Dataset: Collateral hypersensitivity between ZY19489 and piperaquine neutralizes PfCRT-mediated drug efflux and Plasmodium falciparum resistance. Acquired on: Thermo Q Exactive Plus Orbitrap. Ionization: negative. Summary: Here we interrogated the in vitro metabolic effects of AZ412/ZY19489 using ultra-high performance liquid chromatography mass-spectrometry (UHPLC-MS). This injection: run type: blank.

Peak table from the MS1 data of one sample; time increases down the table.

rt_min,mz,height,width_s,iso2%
21.21,774.539,1.2e5,75,-
21.21,764.525,1.2e5,100,-
21.21,416.293,9.9e4,6,-
21.21,758.499,6.8e4,47,-
21.21,378.260,6.7e4,4,-
21.21,375.266,6.6e4,16,-
21.21,739.513,5.8e4,16,-
21.21,435.360,5.5e4,12,-
21.22,745.504,3.1e5,54,-
21.22,269.213,2.5e5,5,-
21.22,771.520,1.4e5,55,-
21.22,295.228,8.1e4,12,-
21.22,834.531,7.9e4,73,-
21.22,492.381,7.2e4,23,-
21.22,440.314,7.2e4,5,-
21.22,444.345,6.6e4,13,-
21.22,485.280,6.1e4,4,-
21.22,459.337,6.0e4,4,-
21.23,431.342,4.8e5,18,29
21.23,262.182,2.3e5,7,-
21.23,376.263,2.2e5,5,-
21.23,517.365,2.1e5,6,-
21.23,370.261,1.8e5,6,-
21.23,533.360,9.9e4,90,-
21.23,510.417,8.6e4,7,-
21.23,406.237,8.3e4,4,-
21.23,252.053,5.8e4,13,-
21.23,396.296,5.5e4,21,-
21.23,483.381,3.2e5,6,-
21.23,512.444,3.0e5,10,-
21.23,773.536,2.7e5,84,-
21.23,429.371,2.5e5,6,-
21.23,447.337,2.3e5,10,-
21.23,430.282,1.5e5,6,-
21.23,837.550,7.6e4,66,-
21.23,330.221,5.4e4,5,-
21.24,374.235,1.9e5,6,-
21.24,475.331,1.9e5,5,-
21.24,323.190,1.7e5,5,-
21.24,257.213,9.0e4,8,-
21.24,391.334,7.6e4,6,-
21.24,474.355,7.0e4,9,-
21.24,483.417,6.5e4,8,-
21.24,502.351,6.5e4,4,-
21.25,499.376,4.0e5,5,-
21.25,417.298,8.2e4,9,-
21.25,565.459,5.3e4,32,-
21.26,440.258,2.7e5,5,28
21.26,403.334,1.6e5,6,-
21.26,418.370,1.5e5,8,-
21.26,297.255,1.0e5,5,-
21.26,467.277,9.7e4,6,-
21.26,295.203,7.2e4,11,-
21.26,466.366,6.1e4,22,-
21.26,510.392,5.8e4,40,-
21.27,457.366,1.7e5,32,-
21.27,389.292,1.6e5,8,-
21.27,344.281,1.3e5,7,-
21.27,416.302,8.9e4,6,-
21.27,460.308,8.9e4,6,-
21.27,285.244,7.9e4,14,-
21.27,524.407,6.2e4,29,-
21.27,578.491,6.2e4,17,-
21.27,405.285,6.1e4,6,-
21.28,382.261,1.8e5,7,-
21.28,461.324,9.8e4,8,-
21.28,402.287,8.0e4,14,-
21.28,291.197,7.0e4,4,-
21.29,399.360,4.7e5,15,-
21.29,343.297,3.7e5,6,-
21.29,386.271,1.0e5,8,-
21.29,459.231,7.1e4,4,-
21.29,299.213,6.2e4,5,-
21.30,467.386,1.7e5,11,-
21.30,281.174,8.8e4,5,-
21.30,354.285,5.4e4,5,-
21.31,461.377,8.4e4,12,-
21.31,433.321,8.3e4,18,-
21.31,405.240,6.5e4,5,-
21.31,407.269,5.3e4,4,-
21.32,433.357,2.2e5,6,28
21.32,431.313,2.1e5,6,-
21.32,484.401,7.3e4,3,-
21.32,460.376,6.8e4,5,-
21.32,413.282,5.4e4,8,-
21.33,335.191,3.4e5,5,-
21.33,330.229,2.8e5,6,-
21.33,509.433,1.1e5,15,-
21.33,465.407,1.0e5,9,-
21.33,320.200,9.3e4,5,-
21.33,446.292,6.1e4,6,-
21.33,497.324,5.3e4,15,-
21.34,414.315,2.8e5,6,-
21.34,377.258,2.6e5,5,-
21.34,341.282,1.8e5,8,-
21.34,451.428,1.5e5,22,-
21.34,496.376,1.0e5,8,-
21.34,552.475,9.9e4,8,-
21.34,457.358,9.7e4,5,-
21.34,416.312,8.9e4,6,-
21.34,478.391,8.3e4,16,-
21.34,379.254,7.8e4,8,-
21.34,519.381,6.7e4,27,-
21.34,372.276,6.1e4,6,-
21.34,352.269,5.8e4,5,-
21.34,370.280,5.6e4,4,-
21.34,321.255,5.3e4,4,-
21.35,323.235,4.8e5,5,-
21.35,452.303,3.2e5,6,-
21.35,424.344,2.9e5,6,-
21.35,271.228,2.3e5,5,-
21.35,415.355,1.5e5,9,-
21.35,406.224,1.3e5,5,-
21.35,428.258,1.2e5,6,-
21.35,442.201,7.1e4,4,-
21.35,500.407,7.1e4,7,-
21.35,359.212,6.6e4,4,-
21.35,485.433,6.0e4,7,-
21.35,482.332,6.0e4,8,-
21.35,556.434,5.3e4,21,-
21.36,390.266,2.6e5,6,-
21.36,378.338,7.7e4,6,-
21.36,455.277,5.5e4,5,-
21.37,392.282,8.6e4,6,-
21.37,330.244,7.5e4,5,-
21.39,455.329,7.6e4,6,-
21.40,424.308,3.2e5,7,28
21.40,404.306,2.2e5,5,-
21.40,495.379,2.1e5,5,-
21.40,340.250,1.8e5,14,-
21.40,519.400,1.8e5,5,-
21.40,391.254,1.7e5,8,-
21.40,474.397,1.6e5,6,-
21.40,449.340,1.5e5,15,-
21.40,373.263,1.4e5,8,-
21.40,582.522,1.4e5,32,-
21.40,364.287,1.3e5,6,-
21.40,411.360,1.1e5,29,-
21.40,518.403,8.6e4,5,-
21.40,400.263,8.1e4,6,-
21.40,472.340,7.2e4,9,-
21.40,433.216,7.1e4,6,-
21.40,536.407,5.7e4,37,-
21.41,425.303,3.7e5,6,-
21.41,379.297,3.2e5,6,-
21.41,334.241,2.8e5,5,-
21.41,384.276,2.7e5,6,-
21.41,365.282,2.0e5,16,-
21.41,368.329,1.5e5,6,-
21.41,337.287,1.1e5,11,-
21.41,414.334,1.0e5,6,-
21.41,407.269,8.0e4,6,-
21.41,415.274,7.6e4,5,-
21.41,406.303,5.9e4,4,-
21.41,456.353,5.7e4,17,-
21.41,397.344,5.4e4,18,-
21.41,470.361,5.4e4,39,-
21.42,378.248,4.6e5,5,-
21.42,377.252,2.1e5,5,-
21.42,333.245,6.3e4,4,-
21.42,438.335,6.2e4,14,-
21.43,471.417,9.7e4,20,-
21.43,478.318,9.6e4,11,-
21.43,381.313,6.9e4,8,-
21.43,442.338,6.5e4,18,-
21.44,258.208,1.1e5,7,-
21.44,367.217,1.1e5,5,-
21.45,277.229,6.0e4,4,-
21.45,426.371,6.0e4,5,-
21.45,582.449,5.6e4,14,-
21.46,427.355,2.0e5,7,-
21.46,382.261,1.6e5,6,-
21.46,368.281,1.6e5,20,-
21.46,461.316,1.1e5,8,-
21.46,487.376,8.0e4,51,-
21.46,401.258,7.7e4,5,-
21.46,540.475,7.4e4,48,-
21.46,527.463,7.2e4,8,-
21.46,405.287,6.2e4,9,-
21.47,453.334,4.0e5,7,-
21.47,485.360,3.5e5,16,-
21.47,508.401,6.1e4,21,-
21.47,330.266,5.4e4,15,-
21.48,432.314,5.4e4,4,-
21.49,386.292,4.2e5,6,-
21.49,376.263,3.7e5,5,34
21.49,299.234,1.8e5,6,-
21.49,477.317,1.1e5,5,-
21.49,356.301,1.1e5,7,-
21.50,487.357,1.2e5,8,-
21.50,469.285,1.1e5,6,-
21.50,438.323,9.2e4,9,-
21.50,610.590,8.6e4,9,-
21.50,458.269,8.0e4,7,-
21.50,476.321,6.5e4,5,-
21.51,425.339,5.1e5,10,-
21.51,455.314,2.9e5,7,-
21.51,299.223,5.8e4,7,-
21.51,498.392,5.7e4,26,-
21.52,403.297,1.3e5,8,-
